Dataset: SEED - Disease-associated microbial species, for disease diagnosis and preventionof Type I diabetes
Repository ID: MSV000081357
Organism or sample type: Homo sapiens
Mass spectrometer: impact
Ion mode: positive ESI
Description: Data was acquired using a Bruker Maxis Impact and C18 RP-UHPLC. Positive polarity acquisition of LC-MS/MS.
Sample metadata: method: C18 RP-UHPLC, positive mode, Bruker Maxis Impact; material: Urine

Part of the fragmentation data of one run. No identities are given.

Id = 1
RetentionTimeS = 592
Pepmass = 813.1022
#	Mass	rel. int.
1	117.0929	53
2	157.1070	29
3	157.1279	37
4	175.1387	55
5	186.1285	63
6	215.1507	29
7	226.9564	23
8	244.1696	25
9	313.2055	24
10	331.2187	20
11	337.1096	20
12	389.2622	46
13	390.2660	26
14	447.3034	82
15	448.3077	21
16	505.3446	91
17	506.3493	27
18	563.3879	92
19	564.3877	26
20	621.4322	100
21	622.4344	30
22	679.4758	89
23	680.4771	23
24	737.5139	59
25	795.5706	40
26	796.5773	21

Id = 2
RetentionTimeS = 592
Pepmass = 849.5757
#	Mass	rel. int.
1	226.9608	2
2	337.1156	4
3	814.5696	4
4	815.0702	3
5	815.4783	4
6	815.5799	99
7	815.8270	1
8	816.0823	100
9	816.4530	2
10	816.5842	55
11	817.0883	23
12	817.5841	7
13	818.0870	2
14	845.5915	2
15	846.1175	2
16	846.6050	1
17	847.5588	1

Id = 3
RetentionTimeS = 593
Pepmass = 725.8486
#	Mass	rel. int.
1	117.0928	1
2	175.1383	1
3	226.9570	1
4	252.8839	1
5	351.2399	1
6	380.2605	1
7	389.2654	1
8	409.2690	1
9	409.7754	1
10	430.8562	1
11	438.2996	1
12	438.8063	1
13	447.3012	1
14	467.3229	1
15	467.8204	1
16	496.3394	1
17	505.3431	1
18	554.3892	1
19	583.4074	1
20	612.4310	1
21	679.4755	1
22	724.0068	1
23	724.2596	1
24	725.8493	100

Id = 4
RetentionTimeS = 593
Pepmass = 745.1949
#	Mass	rel. int.
1	115.0794	4
2	158.9695	2
3	197.9772	2
4	226.9557	8
5	265.9688	2
6	331.2201	2
7	380.2592	3
8	389.2641	2
9	438.2950	2
10	438.8023	2
11	467.3186	3
12	496.3371	2
13	725.2700	2
14	725.5173	29
15	725.8511	42
16	726.1249	3
17	726.1855	30
18	726.5178	9
19	726.5897	2
20	726.8488	3
21	737.5132	2
22	741.6049	6
23	742.6094	6
24	743.5464	2
25	743.6011	2
26	745.1980	100

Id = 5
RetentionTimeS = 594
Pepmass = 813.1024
#	Mass	rel. int.
1	117.0935	62
2	175.1391	50
3	186.1280	44
4	208.0044	52
5	226.9606	33
6	233.1796	25
7	265.9707	29
8	313.2080	33
9	337.1147	32
10	389.2599	79
11	447.3053	89
12	503.3360	30
13	505.3456	76
14	506.3483	24
15	563.3889	100
16	564.3910	51
17	619.4195	24
18	621.4338	100
19	622.4334	38
20	679.4761	64
21	680.4803	55
22	737.5187	54
23	738.5183	41
24	795.5563	37
25	811.3409	29
26	811.5533	28

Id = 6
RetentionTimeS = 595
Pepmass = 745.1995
#	Mass	rel. int.
1	129.9900	2
2	158.9683	2
3	226.9590	4
4	265.9701	4
5	270.9867	1
6	313.2062	1
7	380.2593	2
8	409.2827	2
9	438.3007	3
10	467.8257	1
11	496.3372	1
12	496.8386	1
13	554.3852	2
14	583.4090	1
15	679.4767	2
16	725.5139	29
17	725.8502	31
18	726.1864	15
19	726.4440	1
20	726.5154	7
21	726.8478	3
22	737.5190	2
23	741.4833	1
24	741.5970	4
25	742.5013	2
26	742.6103	2
27	743.5206	2
28	745.1979	100

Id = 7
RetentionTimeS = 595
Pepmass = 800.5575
#	Mass	rel. int.
1	87.0446	2
2	99.0828	2
3	117.0925	2
4	157.1283	2
5	226.9566	3
6	256.9661	2
7	265.9659	2
8	331.2130	2
9	362.9373	1
10	388.8638	1
11	389.2664	2
12	447.2994	3
13	505.3398	2
14	621.4350	2
15	679.4728	2
16	737.5092	2
17	777.5429	2
18	778.0656	2
19	795.5658	1
20	797.5673	3
21	797.6287	2
22	798.6006	2
23	800.5566	100

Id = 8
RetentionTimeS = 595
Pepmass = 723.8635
#	Mass	rel. int.
1	186.1290	26
2	216.9299	34
3	313.2165	24
4	380.2541	41
5	409.2830	28
6	438.3113	20
7	438.7938	26
8	447.3019	28
9	467.3321	37
10	467.8276	22
11	468.3192	21
12	496.3461	39
13	525.3750	28
14	554.3970	20
15	563.3947	24
16	612.4283	22
17	621.4363	23
18	679.4794	23
19	720.3749	18
20	720.5095	100
21	720.8347	51
22	721.0172	20
23	721.1133	18
24	721.1601	25
25	721.5161	52

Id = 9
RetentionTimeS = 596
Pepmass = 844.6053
#	Mass	rel. int.
1	90.9751	1
2	226.9583	3
3	337.1093	2
4	389.2636	2
5	498.8470	1
6	546.8052	1
7	548.8290	1
8	621.4469	1
9	684.8043	1
10	815.5075	2
11	815.5777	22
12	816.0852	18
13	816.5872	4
14	844.6008	100

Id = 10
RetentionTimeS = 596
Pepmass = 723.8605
#	Mass	rel. int.
1	99.0833	24
2	117.0938	29
3	186.1290	29
4	216.9291	41
5	226.9574	68
6	320.8732	28
7	380.2591	28
8	409.2747	33
9	409.7804	28
10	438.3004	39
11	447.3035	31
12	467.3213	45
13	467.8214	41
14	525.3672	29
15	563.3898	24
16	621.4342	28
17	622.4271	24
18	657.4558	33
19	720.0092	57
20	720.5140	100
21	720.8283	49
22	721.0257	44
23	721.1652	48
24	721.4963	76

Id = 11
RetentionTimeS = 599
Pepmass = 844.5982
#	Mass	rel. int.
1	226.9607	1
2	389.2649	1
3	447.3052	1
4	505.3471	1
5	563.3801	1
6	621.4253	1
7	815.5698	1
8	816.0856	1
9	816.5749	1
10	844.6002	100

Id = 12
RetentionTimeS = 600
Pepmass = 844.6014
#	Mass	rel. int.
1	117.0940	1
2	186.1317	1
3	389.2618	1
4	505.3479	1
5	563.3922	1
6	621.4301	1
7	679.4716	1
8	844.6008	100

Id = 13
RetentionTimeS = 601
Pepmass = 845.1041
#	Mass	rel. int.
1	447.3039	1
2	505.3482	1
3	563.3886	1
4	621.4383	1
5	679.4734	1
6	737.5179	1
7	843.5963	3
8	845.1032	100

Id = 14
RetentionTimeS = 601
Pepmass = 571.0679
#	Mass	rel. int.
1	90.9794	1
2	158.9692	2
3	161.0251	1
4	216.9322	1
5	226.9570	3
6	308.9120	1
7	322.8742	2
8	337.1124	1
9	340.8768	1
10	365.1457	2
11	390.8633	1
12	447.3028	1
13	571.0664	100

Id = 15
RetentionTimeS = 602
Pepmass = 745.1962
#	Mass	rel. int.
1	117.0941	1
2	226.9584	1
3	273.1930	1
4	313.2060	1
5	314.2072	1
6	380.2585	1
7	389.2631	1
8	409.2791	1
9	438.2946	1
10	447.3007	1
11	467.3167	1
12	467.8228	1
13	496.3294	1
14	496.8339	1
15	505.3501	1
16	525.8738	1
17	621.4271	1
18	679.4681	1
19	725.5129	5
20	725.8458	6
21	726.1827	4
22	726.5153	1
23	726.8572	1
24	737.5137	1
25	741.6135	1
26	742.5060	1
27	743.5437	1
28	745.1964	100

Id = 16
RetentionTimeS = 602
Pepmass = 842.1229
#	Mass	rel. int.
1	99.0822	15
2	117.0931	35
3	157.1074	23
4	157.1229	22
5	158.9697	20
6	175.1389	24
7	215.1531	20
8	226.9574	100
9	233.1812	28
10	244.1729	22
11	313.2083	17
12	362.9316	41
13	371.2533	16
14	389.2592	46
15	430.9210	30
16	447.3056	73
17	448.3042	26
18	505.3427	56
19	563.3904	56
20	564.3953	21
21	621.4308	54
22	679.4725	42
23	680.4713	16
24	737.5182	34
25	795.5629	27
26	839.5487	19
27	839.5938	21
28	842.1192	15

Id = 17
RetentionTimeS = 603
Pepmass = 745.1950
#	Mass	rel. int.
1	158.9691	1
2	226.9572	2
3	265.9764	1
4	268.9686	1
5	380.2568	1
6	409.2774	2
7	438.2996	1
8	438.8022	1
9	447.3038	1
10	467.3234	1
11	496.3408	2
12	496.8430	1
13	525.3639	1
14	554.3768	1
15	563.3995	1
16	621.4286	1
17	679.4852	1
18	725.5166	4
19	725.8468	5
20	726.1852	3
21	726.5098	1
22	737.5133	1
23	742.5316	1
24	742.6145	1
25	743.5763	1
26	745.1970	100

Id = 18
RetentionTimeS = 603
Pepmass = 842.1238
#	Mass	rel. int.
1	117.0935	52
2	157.1233	28
3	158.9679	19
4	175.1357	38
5	186.1286	37
6	226.9578	100
7	233.1798	24
8	244.1702	17
9	313.2066	18
10	331.2176	31
11	362.9333	33
12	389.2603	59
13	430.9276	42
14	447.3024	77
15	448.3001	24
16	505.3459	70
17	563.3876	93
18	564.3970	19
19	621.4299	64
20	622.4337	24
21	679.4746	52
22	680.4716	22
23	737.5169	43
24	738.5209	29
25	795.5638	58
26	838.5967	28
27	839.5790	31
28	842.1264	18

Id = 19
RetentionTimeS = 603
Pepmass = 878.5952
#	Mass	rel. int.
1	226.9557	2
2	843.5916	3
3	844.0729	2
4	844.6005	100
5	844.8621	1
6	844.9030	2
7	845.1041	91
8	845.2159	1
9	845.3331	1
10	845.6063	58
11	846.0120	1
12	846.1077	19
13	846.6115	6
14	847.0989	1
15	855.5877	1

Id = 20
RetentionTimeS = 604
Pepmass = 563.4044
#	Mass	rel. int.
1	90.9786	32
2	158.9682	83
3	226.9578	100
4	331.2188	9
5	380.2530	7
6	389.2611	8
7	400.8496	5
8	438.3028	7
9	438.8035	7
10	447.2998	13
11	467.3277	7
12	505.3469	6
13	560.5306	9
14	561.0463	7
15	561.4081	13

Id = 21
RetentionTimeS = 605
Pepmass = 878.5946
#	Mass	rel. int.
1	226.9564	2
2	843.6105	2
3	844.1116	2
4	844.4772	2
5	844.6017	100
6	844.8145	1
7	844.8533	1
8	845.0007	4
9	845.1037	82
10	845.3792	1
11	845.4675	1
12	845.6029	53
13	846.1049	20
14	846.6110	4
15	847.1091	1
16	874.6386	1

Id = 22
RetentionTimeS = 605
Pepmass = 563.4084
#	Mass	rel. int.
1	90.9784	25
2	117.0944	7
3	158.9675	49
4	226.9572	100
5	337.1185	4
6	362.9374	4
7	371.2475	4
8	380.2536	5
9	389.2582	6
10	409.2708	6
11	447.2984	9
12	560.7162	5
13	561.0526	7
14	561.3694	5
15	561.4125	14

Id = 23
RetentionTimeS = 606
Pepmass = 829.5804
#	Mass	rel. int.
1	90.9783	2
2	157.1283	3
3	158.9698	2
4	175.1368	2
5	216.9298	7
6	218.9247	2
7	226.9576	15
8	233.1792	2
9	284.9182	1
10	294.9419	2
11	313.1995	2
12	352.9041	5
13	362.9360	3
14	389.2594	2
15	420.8976	2
16	447.3019	3
17	505.3471	2
18	506.3408	2
19	563.3878	3
20	621.4347	4
21	679.4725	2
22	737.5149	3
23	795.5503	3
24	806.5895	2
25	826.3502	2
26	826.8729	2
27	827.5825	2
28	829.5781	100

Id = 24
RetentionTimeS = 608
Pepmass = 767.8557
#	Mass	rel. int.
1	90.9769	2
2	158.9678	8
3	216.9298	2
4	226.9560	40
5	265.9698	3
6	337.1129	2
7	362.9321	8
8	430.9263	9
9	725.8668	2
10	744.1920	4
11	744.5170	6
12	744.6869	2
13	744.8608	91
14	744.9617	2
15	745.0552	2
16	745.1970	100
17	745.5310	78
18	745.8664	43
19	746.1981	19
20	746.5187	3
21	746.8592	5
22	764.5176	2
23	764.5503	4
24	765.5463	4

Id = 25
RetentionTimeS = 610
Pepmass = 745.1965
#	Mass	rel. int.
1	175.1379	1
2	380.2546	1
3	409.2759	1
4	438.2999	1
5	447.3038	1
6	467.3215	1
7	467.8236	1
8	496.3394	1
9	505.3477	1
10	525.3627	1
11	554.3835	1
12	563.3912	1
13	621.4339	1
14	679.4726	1
15	680.4754	1
16	725.8500	1
17	726.1838	1
18	737.5190	1
19	742.5274	1
20	743.5162	1
21	745.1956	100

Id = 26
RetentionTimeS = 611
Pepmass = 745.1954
#	Mass	rel. int.
1	226.9576	1
2	351.2341	1
3	380.2583	1
4	389.2610	1
5	409.2775	1
6	438.3033	1
7	438.7957	1
8	447.3012	1
9	467.3214	1
10	467.8162	1
11	496.3424	1
12	505.3456	1
13	525.3618	1
14	554.3878	1
15	583.4071	1
16	679.4753	1
17	725.5149	1
18	725.8503	1
19	742.5325	1
20	745.1958	100

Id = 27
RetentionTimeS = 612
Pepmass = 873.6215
#	Mass	rel. int.
1	226.9558	2
2	389.2574	1
3	447.3018	1
4	505.3466	1
5	563.3926	1
6	621.4283	1
7	679.4778	1
8	737.5239	1
9	844.6030	1
10	845.1049	1
11	871.6073	1
12	873.6219	100

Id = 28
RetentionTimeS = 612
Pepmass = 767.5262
#	Mass	rel. int.
1	90.9790	3
2	158.9679	7
3	226.9557	28
4	294.9465	2
5	362.9336	4
6	430.9167	3
7	744.5302	2
8	744.7059	2
9	744.8610	100
10	744.9666	2
11	745.1962	98
12	745.4432	4
13	745.5325	76
14	745.7396	3
15	745.8640	48
16	746.0460	1
17	746.1954	12
18	746.5312	6
19	746.8829	2
20	763.8701	2
21	764.1979	3
22	764.5462	3
23	764.8798	3
24	765.1957	2
25	765.5259	2
26	765.6221	2

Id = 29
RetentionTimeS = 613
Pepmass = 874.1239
#	Mass	rel. int.
1	117.0925	1
2	226.9579	1
3	447.3021	1
4	505.3524	1
5	563.3866	1
6	621.4257	1
7	679.4680	1
8	844.5951	1
9	872.6149	3
10	874.1239	100

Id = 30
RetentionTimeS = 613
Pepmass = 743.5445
#	Mass	rel. int.
1	226.9566	65
2	265.9686	100
3	380.2620	35
4	389.2586	23
5	409.7740	24
6	438.2990	45
7	438.8005	36
8	447.3011	36
9	467.3187	53
10	467.8204	43
11	496.3400	38
12	505.3446	25
13	525.3621	49
14	554.3860	52
15	563.3836	35
16	583.4077	36
17	583.9117	22
18	679.4757	21
19	680.4760	38
20	725.5096	21
21	737.5175	29
22	740.0126	20
23	740.5236	31

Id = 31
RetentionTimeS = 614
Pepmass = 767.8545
#	Mass	rel. int.
1	157.1233	1
2	158.9713	4
3	218.9234	1
4	226.9563	27
5	294.9453	2
6	362.9366	5
7	430.9199	2
8	744.1861	2
9	744.4402	1
10	744.5309	2
11	744.8638	90
12	744.9579	2
13	745.0753	2
14	745.1944	100
15	745.3788	2
16	745.5305	63
17	745.8651	32
18	746.1086	1
19	746.2016	17
20	746.5251	6
21	746.8727	2
22	764.5338	2
23	764.8803	3
24	765.5471	2

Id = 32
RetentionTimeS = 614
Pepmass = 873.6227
#	Mass	rel. int.
1	389.2546	1
2	447.2997	1
3	563.3876	1
4	621.4291	1
5	873.6227	100

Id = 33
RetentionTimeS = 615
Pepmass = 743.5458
#	Mass	rel. int.
1	117.0941	52
2	226.9560	81
3	265.9692	66
4	380.2557	52
5	389.2560	40
6	409.2764	84
7	438.2918	71
8	438.7999	46
9	447.3016	71
10	467.3153	50
11	467.8160	46
12	496.3335	54
13	496.8432	40
14	505.3470	43
15	525.3622	54
16	554.3909	56
17	554.8917	52
18	583.4054	39
19	583.9095	39
20	621.4318	61
21	679.4708	36
22	737.5161	100
23	740.2607	50
24	740.5317	42

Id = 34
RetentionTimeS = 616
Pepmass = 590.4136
#	Mass	rel. int.
1	505.3437	1
2	563.3966	1
3	587.5569	1
4	588.5660	1
5	590.4134	100

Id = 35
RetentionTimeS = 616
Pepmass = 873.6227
#	Mass	rel. int.
1	447.3031	1
2	563.3893	1
3	621.4295	1
4	679.4697	1
5	873.6216	100

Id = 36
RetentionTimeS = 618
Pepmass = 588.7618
#	Mass	rel. int.
1	90.9795	45
2	120.9881	54
3	129.9923	42
4	216.9266	79
5	226.9603	72
6	389.2590	98
7	447.2998	89
8	467.3190	76
9	467.8183	41
10	505.3443	100
11	506.3478	42
12	563.3873	86
13	585.5578	46

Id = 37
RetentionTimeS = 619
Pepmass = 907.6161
#	Mass	rel. int.
1	158.9690	1
2	216.9299	1
3	226.9574	8
4	294.9508	1
5	337.1080	1
6	362.9352	4
7	430.9215	4
8	498.9136	1
9	566.8975	2
10	872.6139	2
11	873.1257	2
12	873.4861	1
13	873.6214	96
14	873.7509	2
15	873.8603	1
16	873.9179	1
17	874.1237	100
18	874.4510	1
19	874.6264	50
20	875.1252	27
21	875.6268	8
22	876.1337	1
23	903.6644	2
24	904.1468	2
25	905.6441	1

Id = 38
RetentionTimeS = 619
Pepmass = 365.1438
#	Mass	rel. int.
1	90.9783	78
2	158.9674	47
3	184.8931	7
4	226.9561	25
5	243.1062	5
6	365.1448	100

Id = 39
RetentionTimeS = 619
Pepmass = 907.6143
#	Mass	rel. int.
1	158.9688	2
2	226.9562	12
3	294.9464	1
4	362.9334	5
5	430.9236	6
6	498.9117	2
7	566.8991	1
8	872.6154	2
9	873.1113	2
10	873.3701	1
11	873.4599	2
12	873.5438	6
13	873.6216	99
14	873.8652	1
15	873.9527	2
16	874.1235	100
17	874.6232	64
18	874.9682	1
19	875.0297	2
20	875.1291	23
21	875.6239	7
22	876.1241	2
23	903.6437	3
24	904.1532	2
25	904.6399	1

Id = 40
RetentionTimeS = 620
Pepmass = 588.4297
#	Mass	rel. int.
1	90.9822	59
2	120.9911	62
3	216.9274	73
4	226.9556	90
5	389.2565	93
6	447.3037	63
7	448.3039	42
8	505.3443	100
9	525.3658	56
10	556.1499	39
11	564.3899	53
12	585.8805	46

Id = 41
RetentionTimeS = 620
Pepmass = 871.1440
#	Mass	rel. int.
1	117.0953	35
2	157.1080	68
3	158.9682	34
4	175.1359	49
5	186.1290	32
6	215.1515	35
7	226.9560	70
8	244.1743	60
9	331.2131	20
10	362.9373	23
11	389.2590	59
12	447.3041	75
13	505.3481	76
14	563.3868	73
15	564.3894	22
16	621.4294	100
17	622.4426	19
18	679.4728	90
19	680.4789	50
20	737.5213	65
21	738.5129	28
22	795.5637	38
23	796.5612	25
24	853.6085	28

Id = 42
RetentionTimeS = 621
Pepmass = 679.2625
#	Mass	rel. int.
1	216.9274	4
2	226.9537	9
3	243.1050	2
4	337.0509	2
5	337.1115	40
6	338.1128	9
7	365.1440	100
8	366.1472	20
9	367.1479	3
10	676.4940	2
11	677.4742	6

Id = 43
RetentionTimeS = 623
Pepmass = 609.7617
#	Mass	rel. int.
1	135.0076	3
2	158.9679	3
3	226.9567	3
4	337.1096	4
5	590.0780	7
6	590.4120	4
7	590.7473	2
8	609.7603	100

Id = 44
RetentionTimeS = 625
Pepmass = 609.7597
#	Mass	rel. int.
1	90.9785	1
2	132.9904	1
3	158.9688	1
4	216.9319	1
5	226.9543	1
6	337.1098	1
7	389.2585	1
8	409.2769	1
9	447.3000	1
10	590.0848	1
11	590.4079	1
12	609.7601	100

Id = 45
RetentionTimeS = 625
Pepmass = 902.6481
#	Mass	rel. int.
1	158.9694	1
2	226.9577	4
3	273.2012	1
4	362.9312	2
5	389.2586	1
6	430.9203	2
7	447.3044	1
8	498.9080	1
9	505.3501	1
10	563.3772	1
11	621.4203	1
12	679.4682	1
13	737.5212	1
14	745.2172	1
15	873.6164	2
16	874.1213	2
17	874.6221	1
18	902.6422	100

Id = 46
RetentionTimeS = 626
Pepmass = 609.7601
#	Mass	rel. int.
1	158.9691	1
2	226.9576	1
3	337.1151	1
4	389.2582	1
5	409.2747	1
6	447.3065	1
7	609.7598	100

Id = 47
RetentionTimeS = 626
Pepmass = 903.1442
#	Mass	rel. int.
1	186.1262	1
2	226.9558	2
3	362.9344	1
4	430.9236	1
5	447.3078	1
6	563.3903	1
7	679.4716	1
8	737.5197	1
9	873.6171	1
10	874.1179	1
11	901.6334	4
12	903.1420	100

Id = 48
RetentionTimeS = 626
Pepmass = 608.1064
#	Mass	rel. int.
1	90.9774	22
2	129.9910	61
3	158.9677	64
4	197.9843	21
5	200.9608	33
6	226.9549	100
7	265.9688	92
8	331.2229	33
9	380.2571	21
10	389.2597	41
11	409.2817	25
12	447.2934	27
13	467.3185	20
14	505.3453	44
15	605.4338	40

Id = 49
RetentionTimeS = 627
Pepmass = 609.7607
#	Mass	rel. int.
1	389.2565	1
2	447.3041	1
3	609.7604	100

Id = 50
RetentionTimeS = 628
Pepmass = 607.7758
#	Mass	rel. int.
1	90.9778	33
2	99.0838	27
3	129.9898	70
4	158.9680	84
5	197.9790	34
6	200.9560	46
7	226.9573	85
8	265.9678	100
9	337.1100	35
10	389.2589	52
11	409.2762	39
12	438.3043	45
13	447.2999	89
14	448.3119	30
15	505.3454	67
16	563.3812	47
17	564.3911	28
18	605.4183	36

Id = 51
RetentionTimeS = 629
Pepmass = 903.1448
#	Mass	rel. int.
1	226.9562	1
2	447.3039	1
3	621.4319	1
4	679.4706	1
5	795.5627	1
6	901.6404	2
7	903.1456	100
